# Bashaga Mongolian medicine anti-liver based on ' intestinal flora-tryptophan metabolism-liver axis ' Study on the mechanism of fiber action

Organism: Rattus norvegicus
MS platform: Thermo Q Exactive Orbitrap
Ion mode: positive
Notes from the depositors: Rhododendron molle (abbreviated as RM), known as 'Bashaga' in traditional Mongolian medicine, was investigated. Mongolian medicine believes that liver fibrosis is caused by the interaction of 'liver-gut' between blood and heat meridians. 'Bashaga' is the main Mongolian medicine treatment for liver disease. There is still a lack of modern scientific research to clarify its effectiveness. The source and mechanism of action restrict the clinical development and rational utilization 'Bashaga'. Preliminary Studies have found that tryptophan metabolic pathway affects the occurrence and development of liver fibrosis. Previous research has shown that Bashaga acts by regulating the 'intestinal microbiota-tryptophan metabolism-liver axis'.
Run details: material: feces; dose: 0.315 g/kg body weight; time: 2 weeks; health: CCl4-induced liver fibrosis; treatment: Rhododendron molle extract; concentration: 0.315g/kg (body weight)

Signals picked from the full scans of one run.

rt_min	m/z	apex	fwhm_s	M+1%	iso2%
1.79	219.0975	1.1e6	11	-	-
1.79	198.0874	1.1e6	11	-	-
1.79	208.1543	1.1e6	13	-	-
1.79	259.1400	1.0e6	13	-	-
1.79	205.0820	9.7e5	11	-	-
1.79	174.0510	9.5e5	9	-	-
1.79	320.1451	8.5e5	13	-	-
1.79	301.1505	8.5e5	13	-	-
1.79	204.1232	8.3e5	11	-	-
1.79	188.0917	8.0e5	13	-	-
1.79	142.0862	7.7e5	13	-	-
1.79	233.1131	6.3e5	9	-	-
1.79	173.0921	6.1e5	11	-	-
1.79	171.0764	6.0e5	9	-	-
1.79	219.1702	6.0e5	11	-	-
1.79	266.1597	6.0e5	17	-	-
1.79	128.0707	5.8e5	13	-	-
1.79	129.1024	5.7e5	11	-	-
1.79	170.0812	5.6e5	11	-	-
1.79	307.1497	5.6e5	11	-	-
1.79	230.1135	5.5e5	13	-	-
1.79	187.1077	5.4e5	11	-	-
1.79	227.1138	5.2e5	13	-	-
1.79	290.1345	5.1e5	11	-	-
1.79	201.0870	4.9e5	13	-	-
1.79	220.1179	4.9e5	21	-	-
1.79	249.1081	4.9e5	11	-	-
1.79	217.1183	4.9e5	15	-	-
1.79	161.1002	4.8e5	11	-	-
1.79	203.1026	4.8e5	19	-	-
1.79	216.1230	4.6e5	24	-	-
1.79	100.0762	4.5e5	13	-	-
1.79	222.1336	4.4e5	17	-	-
1.79	242.1023	4.4e5	11	-	-
1.79	119.0899	4.2e5	13	-	-
1.79	303.1187	4.1e5	9	-	-
1.79	303.1661	4.1e5	13	-	-
1.79	202.1074	3.9e5	15	-	-
1.79	196.0718	3.9e5	9	-	-
1.79	292.1392	3.8e5	13	-	-
1.79	310.1495	3.7e5	13	-	-
1.79	116.1073	3.7e5	11	-	-
1.79	216.0978	3.6e5	15	-	-
1.79	255.0974	3.6e5	11	-	-
1.79	247.1651	3.5e5	17	-	-
1.79	172.1080	3.5e5	9	-	-
1.79	213.1001	3.4e5	6	-	-
1.79	169.0608	3.4e5	9	-	-
1.79	222.0874	3.4e5	9	-	-
1.79	239.1390	3.4e5	13	-	-
1.79	215.1027	3.3e5	9	-	-
1.79	234.0972	3.3e5	21	-	-
1.79	126.0664	3.2e5	6	-	-
1.79	254.1134	3.2e5	28	-	-
1.79	277.1393	3.2e5	11	-	-
1.79	186.0873	3.1e5	9	-	-
1.79	253.1294	3.0e5	13	-	-
1.79	191.1026	3.0e5	23	-	-
1.79	258.1447	2.9e5	15	-	-
1.79	229.1182	2.8e5	11	-	-
1.79	306.1547	2.8e5	13	-	-
1.79	218.1135	2.8e5	21	-	-
1.79	174.0875	2.6e5	19	-	-
1.79	285.1445	2.6e5	9	-	-
1.79	236.1492	2.6e5	13	-	-
1.79	228.0978	2.6e5	21	-	-
1.79	241.1294	2.5e5	19	-	-
1.79	249.1444	2.5e5	13	-	-
1.79	289.1395	2.5e5	11	-	-
1.79	262.1285	2.4e5	17	-	-
1.79	143.0817	2.4e5	17	-	-
1.79	218.1386	2.3e5	13	-	-
1.79	276.1551	2.3e5	17	-	-
1.79	240.1342	2.2e5	9	-	-
1.79	366.1391	2.2e5	11	-	-
1.79	340.1601	2.2e5	26	-	-
1.79	220.0816	2.0e5	13	-	-
1.79	199.1076	2.0e5	28	-	-
1.79	135.0917	1.9e5	11	-	-
1.79	261.1081	1.9e5	19	-	-
1.79	127.0505	1.9e5	19	-	-
1.79	293.1342	1.9e5	26	-	-
1.79	129.0548	1.8e5	47	-	-
1.79	112.0760	1.8e5	15	-	-
1.82	295.0110	8.5e5	27	-	-
1.82	250.1286	5.3e5	30	-	-
1.82	280.1390	4.8e5	21	-	-
1.82	305.0064	4.8e5	13	-	-
1.82	308.1269	4.8e5	11	-	-
1.82	172.0969	4.8e5	13	-	-
1.82	234.1336	4.2e5	15	-	-
1.82	141.9524	3.9e5	23	-	-
1.82	186.1126	3.4e5	17	-	-
1.82	241.1183	3.3e5	11	-	-
1.82	141.9525	2.5e5	41	-	-
1.82	200.0918	2.4e5	17	-	-
1.82	278.1233	2.2e5	28	-	-
1.82	126.0916	2.1e5	11	-	-
1.82	153.0658	2.0e5	9	-	-
1.82	190.9876	1.9e5	19	-	-
1.86	127.9795	1.2e6	17	-	-
1.86	148.1283	9.0e5	9	-	-
1.86	145.9899	6.2e5	17	-	-
1.86	100.9321	5.2e5	26	-	-
1.86	146.1540	4.1e5	11	-	-
1.86	201.1234	2.8e5	23	-	-
1.86	203.1391	2.6e5	9	-	-
1.86	159.0132	2.1e5	13	-	-
1.90	173.9849	2.1e6	17	-	-
1.90	184.0717	1.8e6	32	10	-
1.90	158.9489	7.7e5	27	-	-
1.90	104.9638	5.9e5	15	-	-
1.90	182.0290	2.3e5	9	-	-
1.90	168.9826	2.2e5	15	-	-
1.90	162.9926	2.1e5	17	-	-
1.90	216.9669	1.8e5	15	-	-
1.97	200.2372	1.2e6	13	-	-
1.97	144.9975	2.7e5	21	-	-
2.00	287.8887	2.1e6	21	-	-
2.00	276.8966	2.1e6	21	-	-
2.00	140.9617	2.0e6	54	-	-
2.00	172.9772	1.9e6	23	-	-
2.00	145.9545	1.6e6	54	-	-
2.00	241.8837	1.5e6	21	-	-
2.00	259.8942	1.4e6	21	-	-
2.00	163.9650	1.4e6	52	-	-
2.00	140.9958	1.1e6	25	-	-
2.00	146.9614	9.8e5	32	-	-
2.00	160.9696	9.0e5	59	-	-
2.00	100.9321	8.7e5	48	-	-
2.00	116.9722	7.9e5	40	-	-
2.00	144.9823	7.9e5	17	-	-
2.00	158.9722	7.3e5	40	-	-
2.00	115.9644	6.2e5	40	-	-
2.00	149.9611	5.5e5	26	-	-
2.00	177.9797	4.8e5	42	-	-
2.00	117.9800	4.4e5	29	-	-
2.00	116.9520	3.7e5	23	-	-
2.00	126.9557	3.3e5	25	-	-
2.00	254.8884	3.3e5	23	-	-
2.00	201.9762	3.0e5	44	-	-
2.00	285.8934	3.0e5	25	-	-
2.00	277.9046	2.9e5	23	-	-
2.00	114.9717	2.9e5	34	-	-
2.00	118.9676	2.8e5	54	-	-
2.00	201.8648	2.6e5	41	-	-
2.00	147.9519	2.4e5	32	-	-
2.00	290.9122	2.4e5	13	-	-
2.00	274.9012	2.3e5	27	-	-
2.00	121.9664	2.1e5	21	-	-
2.00	113.9680	2.1e5	13	-	-
2.00	119.9754	2.0e5	23	-	-
2.00	129.9587	2.0e5	33	-	-
2.00	156.9827	2.0e5	21	-	-
2.00	167.9667	2.0e5	16	-	-
2.00	105.9352	1.8e5	17	-	-
2.03	155.9746	1.6e6	82	-	-
2.03	176.9593	1.1e6	36	-	-
2.03	142.9668	9.9e5	90	-	-
2.03	151.9375	2.5e5	36	-	-
2.03	231.8991	2.4e5	31	-	-
2.03	193.9301	2.0e5	50	-	-
2.03	230.8902	1.9e5	19	-	-
2.07	119.9512	3.5e5	54	-	-
2.07	427.3570	3.0e5	13	39	-
2.07	130.9819	2.1e5	19	-	-
2.07	242.8917	2.1e5	46	-	-
2.07	102.9707	1.8e5	33	-	-
2.11	149.9404	7.1e5	57	-	-
2.11	229.9746	3.0e5	16	-	-
2.11	277.0117	2.3e5	27	-	-
2.11	185.9485	2.1e5	61	-	-
2.11	308.8997	1.8e5	39	-	-
2.14	209.0956	2.5e5	10	-	-
2.18	125.9613	4.4e5	42	-	-
2.18	295.8706	3.1e5	21	-	-
2.18	160.9643	2.7e5	59	-	-
2.18	277.8598	1.9e5	23	-	-
2.21	157.9739	2.6e6	57	4	4
2.21	118.9429	2.2e6	31	-	-
2.21	246.8622	1.8e6	21	-	-
2.21	282.8833	1.2e6	21	-	-
2.21	107.9508	9.8e5	44	-	-
2.21	136.9532	9.4e5	29	-	-
2.21	305.8992	9.1e5	25	-	-
2.21	182.9619	7.6e5	67	-	-
2.21	114.9566	7.5e5	57	-	-
2.21	141.9528	7.2e5	31	-	-
2.21	236.8779	6.7e5	21	-	-
2.21	262.8774	5.0e5	21	-	-
2.21	253.8805	4.2e5	31	-	-
2.21	178.9598	3.6e5	36	-	-
2.21	115.9797	3.5e5	54	-	-
2.21	281.8755	3.4e5	19	-	-
2.21	159.9621	3.2e5	40	-	-
2.21	218.8676	3.1e5	21	-	-
2.21	248.9007	3.1e5	38	-	-
2.21	235.8701	2.6e5	25	-	-
2.21	363.7893	2.5e5	19	-	-
2.21	187.9641	2.5e5	33	-	-
